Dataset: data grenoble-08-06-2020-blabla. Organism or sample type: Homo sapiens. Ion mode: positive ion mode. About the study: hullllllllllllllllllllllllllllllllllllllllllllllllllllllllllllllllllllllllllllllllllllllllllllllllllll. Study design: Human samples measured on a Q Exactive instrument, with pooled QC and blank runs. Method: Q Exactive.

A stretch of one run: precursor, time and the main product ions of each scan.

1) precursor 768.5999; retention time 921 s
184.076:100 768.596:76 86.098:45 125.002:27 60.082:10 627.542:9 57.071:6 71.075:5 71.087:4 98.986:4 104.109:3 146.984:3 67.056:3 95.087:3 91.056:3 81.072:3 69.072:2 55.056:2 79.056:2 93.072:2 85.103:2 341.310:2 83.087:2 105.072:2 109.103:2 56.051:1 119.087:1 185.079:1

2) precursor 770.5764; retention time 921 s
184.076:100 86.098:42 125.002:25 758.579:9 146.984:9 60.082:8 759.581:6 760.592:6 185.079:5 71.075:5 98.986:3 104.109:3 57.071:3 87.102:2 81.072:2 67.056:2 95.087:2 629.551:2 71.087:2 69.072:2 186.080:2 761.596:1 56.051:1 109.103:1 85.103:1

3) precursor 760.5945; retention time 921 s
184.076:100 760.593:62 86.098:34 125.002:22 60.082:8 185.079:4 71.075:4 98.986:3 104.109:2 186.080:2 87.102:1

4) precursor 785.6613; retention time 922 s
184.076:100 86.098:40 125.002:26 60.082:9 185.079:9 71.075:4 87.101:4 98.986:3 104.109:2 126.005:1

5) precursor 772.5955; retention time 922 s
184.076:100 772.597:56 86.098:37 125.002:24 60.082:8 71.075:4 98.986:3 104.109:2 185.080:1 761.595:1

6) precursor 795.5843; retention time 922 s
184.076:100 86.098:48 125.002:26 146.984:14 185.079:11 60.082:9 780.560:7 71.075:6 758.581:5 781.563:5 87.101:4 782.574:4 98.986:4 81.072:3 104.109:3 57.072:3 67.056:3 95.087:3 783.577:2 759.580:2 56.051:2 71.087:2 55.056:1 109.103:1 93.072:1 126.005:1 85.103:1 83.087:1

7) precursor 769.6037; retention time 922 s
184.076:100 769.599:58 86.098:45 125.002:27 758.579:14 185.080:10 146.984:9 60.082:8 628.546:8 71.075:5 57.071:5 67.056:4 759.583:4 95.087:4 81.072:4 87.101:4 71.087:4 98.986:3 104.109:3 91.056:3 79.056:2 85.103:2 69.072:2 55.056:2 56.051:2 93.072:2 109.103:1 105.072:1

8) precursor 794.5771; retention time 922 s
184.076:100 86.098:42 125.002:24 146.984:8 60.082:8 71.075:5 780.560:4 98.986:3 104.109:3 67.056:2 95.087:2 781.555:2 81.072:2 57.071:1 69.072:1 56.051:1 782.570:1 55.056:1

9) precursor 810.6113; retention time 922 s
184.076:100 810.610:71 86.098:45 125.002:26 60.082:9 71.075:5 98.986:3 104.109:3 146.984:2

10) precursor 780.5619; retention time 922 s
780.561:100 146.984:31 86.098:22 184.076:10 67.056:8 81.072:7 95.087:6 57.071:6 71.075:5 71.087:4 109.103:3 125.002:3 83.087:2 69.072:2 597.488:2 55.056:2 93.072:2 575.510:2 79.056:2 85.103:2 123.119:2 107.087:1 56.051:1 465.245:1 91.056:1 97.103:1 60.082:1 121.103:1

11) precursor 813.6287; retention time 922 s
184.076:100 86.098:40 125.002:26 60.082:9 185.079:7 71.075:4 98.986:3 104.109:3 87.101:3 186.080:3

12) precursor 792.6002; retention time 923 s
184.076:100 792.597:87 86.098:45 125.002:28 60.082:8 651.543:7 57.072:5 71.075:5 146.984:5 71.087:4 98.986:3 67.056:3 81.072:3 91.056:3 95.087:3 104.109:3 79.056:3 85.103:3 93.072:2 69.072:2 55.056:2 83.087:2 780.560:1 105.072:1 56.051:1 119.087:1 97.103:1 131.087:1

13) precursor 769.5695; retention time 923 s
184.076:100 86.098:43 125.002:25 758.578:17 185.079:10 146.984:9 628.546:8 60.082:8 57.071:5 759.581:5 71.075:5 87.101:5 67.056:4 81.072:4 71.087:3 95.087:3 98.986:3 104.109:3 91.056:3 69.072:2 55.056:2 85.103:2 83.087:2 79.056:2 93.072:2 109.103:1 56.051:1 119.087:1

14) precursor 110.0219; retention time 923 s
87.006:100 110.022:21 96.011:15 78.001:7 72.939:3 99.015:2 88.006:2 108.033:2 59.060:1 55.046:1

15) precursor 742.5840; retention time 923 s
184.076:100 742.583:66 86.098:37 125.002:21 60.082:8 71.075:4 98.986:3 104.109:2 57.071:2 146.984:2 601.520:2 81.072:2 67.056:1 95.087:1 71.087:1

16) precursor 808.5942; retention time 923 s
808.593:100 184.076:62 86.098:37 146.984:23 125.002:16 71.075:6 81.072:5 67.056:5 95.087:5 60.082:5 57.071:4 71.087:3 98.986:2 69.072:2 55.056:2 109.103:2 104.109:2 83.087:2 85.103:1 56.051:1 93.072:1 97.103:1 79.056:1 603.542:1 91.056:1 121.103:1 625.523:1 87.102:1

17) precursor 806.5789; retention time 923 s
806.578:100 184.076:60 86.098:37 125.002:19 146.984:17 60.082:6 71.075:5 81.072:4 67.056:3 95.087:3 57.071:3 98.986:2 104.109:2 79.056:2 69.072:2 780.558:2 93.072:2 83.087:2 55.056:2 623.509:1 56.051:1 71.087:1 109.103:1 91.056:1 107.087:1 121.103:1 85.103:1 123.119:1

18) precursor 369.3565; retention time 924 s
369.356:100 147.119:24 95.087:22 81.072:20 109.103:18 161.135:16 135.119:12 93.072:11 105.072:11 69.072:9 67.056:9 119.087:8 83.087:8 107.087:8 133.103:8 175.150:7 149.134:7 121.103:7 123.119:6 55.056:6 57.072:6 97.103:5 91.056:5 71.087:4 215.183:4 189.167:4 79.056:3 203.182:3

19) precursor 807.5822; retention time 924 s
807.578:100 184.076:74 86.098:52 146.984:25 125.002:21 185.079:9 60.082:7 71.075:7 67.056:5 87.101:5 95.087:4 81.072:4 780.564:4 57.072:3 781.564:3 98.986:3 782.577:3 104.109:2 79.056:2 93.072:2 69.072:2 55.056:2 56.051:2 71.087:2 91.056:2 109.103:2 83.087:1 624.578:1

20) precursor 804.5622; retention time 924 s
804.562:100 86.098:29 146.984:27 184.076:11 57.072:6 91.056:5 71.075:5 67.056:5 95.087:5 71.087:4 81.072:4 125.002:4 621.494:3 79.056:3 93.072:3 105.072:3 85.103:2 313.277:2 55.056:2 109.103:2 69.072:2 119.087:2 56.051:2 83.087:2 133.103:1 188.011:1 489.244:1 107.087:1

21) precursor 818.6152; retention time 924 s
818.611:100 184.076:87 86.098:53 125.002:23 146.984:16 71.075:7 60.082:7 57.072:7 71.087:4 104.109:3 98.986:3 85.103:3 55.056:3 67.056:3 69.072:3 81.072:2 95.087:2 91.056:2 83.087:2 57.035:2 56.051:2 780.564:1 79.056:1 97.103:1 93.072:1 635.522:1 105.072:1 109.103:1

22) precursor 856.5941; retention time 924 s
856.593:100 146.984:30 86.098:28 71.075:7 91.056:6 184.076:6 57.071:6 67.056:5 71.087:4 79.056:4 81.072:4 95.087:4 673.527:3 125.002:3 93.072:2 56.051:2 55.056:2 105.072:2 131.087:2 117.072:2 119.087:2 85.103:2 69.071:1 109.103:1 97.103:1 188.011:1 129.072:1 83.087:1

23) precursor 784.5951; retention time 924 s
184.076:100 784.594:60 86.098:42 125.002:25 60.082:9 71.075:5 98.986:4 146.984:3 104.109:2 185.079:1

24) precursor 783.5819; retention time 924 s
783.580:100 184.076:60 86.098:37 146.984:25 125.002:16 185.080:7 71.075:6 57.072:5 60.082:5 87.101:4 95.087:4 81.072:4 71.087:3 69.072:3 83.087:3 55.056:3 67.056:3 98.986:2 56.051:2 85.103:2 109.103:2 578.527:2 758.580:1 147.987:1 97.103:1 780.559:1 104.109:1 79.056:1

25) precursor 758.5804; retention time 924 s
184.076:100 758.579:67 86.098:35 125.002:22 60.082:7 71.075:3 98.986:3 104.109:2

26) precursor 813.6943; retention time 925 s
184.076:100 86.098:37 125.002:24 60.082:8 185.079:7 71.075:3 98.986:3 104.109:3 87.102:2 186.081:2

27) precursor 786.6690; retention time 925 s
184.076:100 86.098:37 125.002:24 60.082:8 71.075:4 98.986:3 104.109:3 185.080:2

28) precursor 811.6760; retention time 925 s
184.076:100 86.098:39 125.002:26 185.080:10 60.082:9 87.102:4 71.075:4 98.986:3 104.109:3 126.005:1

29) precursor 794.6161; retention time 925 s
184.076:100 794.614:70 86.098:41 125.002:23 146.984:9 60.082:9 780.561:5 71.075:5 104.109:3 98.986:3 95.087:3 67.056:2 81.072:2 57.072:2 781.564:2 56.051:1 71.087:1 55.056:1 782.580:1 69.072:1 758.581:1

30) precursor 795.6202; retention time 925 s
184.076:100 795.618:64 86.098:49 125.002:27 146.984:16 185.080:10 780.563:9 60.082:9 782.576:6 71.075:6 781.566:5 758.582:5 87.102:4 98.986:4 67.056:4 81.072:4 57.072:3 95.087:3 104.109:2 71.087:2 56.051:2 783.583:2 69.071:2 55.056:1 79.056:1 759.585:1 83.087:1 109.103:1

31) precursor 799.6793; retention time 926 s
184.076:100 86.098:40 799.685:40 125.002:25 60.082:8 71.075:4 98.986:3 185.079:3 104.109:3 146.984:1 87.102:1

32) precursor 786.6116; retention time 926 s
184.076:100 786.609:47 86.098:36 125.002:21 60.082:7 71.075:4 98.986:2 104.109:2 185.079:1

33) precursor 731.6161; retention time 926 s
184.076:100 731.616:51 86.098:39 125.002:26 60.082:9 71.075:3 98.986:3 104.109:3

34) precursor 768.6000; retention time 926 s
184.076:100 768.594:85 86.098:44 125.002:27 627.542:14 60.082:10 57.071:8 95.087:6 91.056:6 71.075:5 67.056:5 71.087:5 81.072:4 146.984:4 98.986:4 104.109:4 55.056:3 79.056:3 69.072:3 85.103:3 105.072:3 119.087:2 83.087:2 93.072:2 341.310:2 56.051:2 109.103:2 133.103:2

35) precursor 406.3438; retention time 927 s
184.076:100 86.098:26 262.257:18 125.002:18 397.338:16 57.072:11 55.056:8 69.072:8 82.067:7 397.839:7 71.087:7 83.087:6 60.082:5 97.103:5 264.272:4 185.080:4 81.072:4 95.087:3 67.056:3 85.103:3 263.260:3 111.119:2 71.075:2 98.986:2 335.171:2 104.109:2 79.056:2 334.266:1

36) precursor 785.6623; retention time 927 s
184.076:100 86.098:37 125.002:24 185.080:8 60.082:8 71.075:4 87.101:3 98.986:3 104.109:3 146.984:1

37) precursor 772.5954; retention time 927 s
184.076:100 772.598:49 86.098:39 125.002:23 60.082:9 71.075:4 98.986:3 104.109:2 185.079:1 56.051:1 146.984:1

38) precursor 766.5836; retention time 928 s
184.076:100 766.583:71 86.098:46 125.002:26 60.082:10 71.075:5 625.525:4 98.986:3 67.056:3 57.072:3 81.072:3 146.984:3 104.109:3 95.087:2 91.056:2 79.056:2 71.087:2 85.103:2 69.072:2 93.072:2 55.056:1 56.051:1 109.103:1 105.072:1

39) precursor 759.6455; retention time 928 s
184.076:100 86.098:39 125.002:26 185.080:13 60.082:8 87.102:5 71.075:4 98.986:3 104.109:2 126.005:2

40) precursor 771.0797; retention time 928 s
184.076:100 86.098:41 125.002:25 60.082:9 760.592:7 146.984:6 185.080:6 758.579:6 71.075:5 759.583:4 629.553:3 98.986:3 95.087:3 104.109:3 57.072:3 761.598:3 87.101:2 67.056:2 81.072:2 71.087:2 56.051:1 186.080:1 69.071:1 79.056:1 55.056:1 85.103:1 93.072:1

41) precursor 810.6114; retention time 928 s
184.076:100 810.610:52 86.098:43 125.002:28 60.082:9 71.075:5 98.986:4 104.109:3

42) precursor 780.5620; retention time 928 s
780.562:100 146.984:37 86.098:27 184.076:14 81.072:9 67.056:7 95.087:7 57.072:6 71.075:6 71.087:4 125.002:4 109.103:3 83.087:3 69.072:3 85.103:3 55.056:2 597.494:2 575.511:2 93.072:2 79.056:2 123.119:1 107.087:1 97.103:1 91.056:1 60.082:1 121.103:1 56.051:1 465.243:1

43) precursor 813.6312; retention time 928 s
184.076:100 86.098:38 125.002:25 60.082:9 185.079:6 71.075:4 98.986:3 104.109:3 87.101:2 186.080:2

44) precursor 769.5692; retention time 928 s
184.076:100 86.098:45 125.002:27 628.546:13 758.579:11 185.080:10 60.082:9 57.072:9 146.984:8 95.087:6 67.056:5 71.075:5 71.087:5 81.072:5 87.102:4 759.584:4 91.056:4 79.056:3 69.072:3 93.072:3 98.986:3 104.109:3 85.103:3 55.056:2 105.072:2 83.087:2 109.103:2 119.088:2

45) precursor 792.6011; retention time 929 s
184.076:100 792.595:79 86.098:41 125.002:25 651.543:12 60.082:9 57.072:6 67.056:5 91.056:5 71.075:5 71.087:4 79.056:4 98.986:4 81.072:4 146.984:4 95.087:3 93.072:3 104.109:3 105.072:3 85.103:3 55.056:2 69.072:2 117.072:2 131.087:2 109.103:1 107.087:1 119.087:1 83.087:1

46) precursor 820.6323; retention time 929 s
184.076:100 820.630:65 86.098:45 125.002:26 60.082:10 71.075:6 146.984:5 98.986:4 104.109:4 185.080:2 808.595:2 56.051:2 57.072:2 81.072:1 95.087:1 71.087:1 87.102:1

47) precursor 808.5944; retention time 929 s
808.593:100 184.076:92 86.098:45 125.002:21 146.984:18 60.082:7 71.075:7 67.056:4 81.072:4 95.087:3 57.071:3 98.986:2 71.087:2 69.072:2 109.103:2 185.080:2 104.109:2 56.051:2 83.087:1 79.056:1 55.056:1 123.119:1 87.102:1

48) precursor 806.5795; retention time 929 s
184.076:100 806.578:90 86.098:47 125.002:26 146.984:13 60.082:9 71.075:6 98.986:3 67.056:3 81.072:3 104.109:2 95.087:2 56.051:2 57.071:2 93.072:2 55.056:1 79.056:1 83.087:1 69.072:1

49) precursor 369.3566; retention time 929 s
369.356:100 147.119:23 95.087:19 81.072:17 109.103:17 161.135:14 135.119:13 105.072:9 69.072:8 67.056:8 107.087:8 93.072:7 83.087:7 119.087:7 133.103:7 175.151:6 121.103:6 149.134:6 97.103:5 55.056:5 57.071:5 123.119:5 215.182:4 91.056:4 79.056:3 189.166:3 71.087:3 259.245:3

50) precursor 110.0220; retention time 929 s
87.006:100 96.011:15 110.022:11 78.000:10 99.015:3 97.011:2 88.006:2 72.939:1 68.995:1

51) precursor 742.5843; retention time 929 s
184.076:100 742.583:66 86.098:37 125.002:24 60.082:7 71.075:4 98.986:3 601.524:3 81.072:3 67.056:2 104.109:2 57.071:2 95.087:2 69.071:1 71.087:1 146.984:1 55.056:1 703.587:1 725.566:1 109.103:1 93.072:1
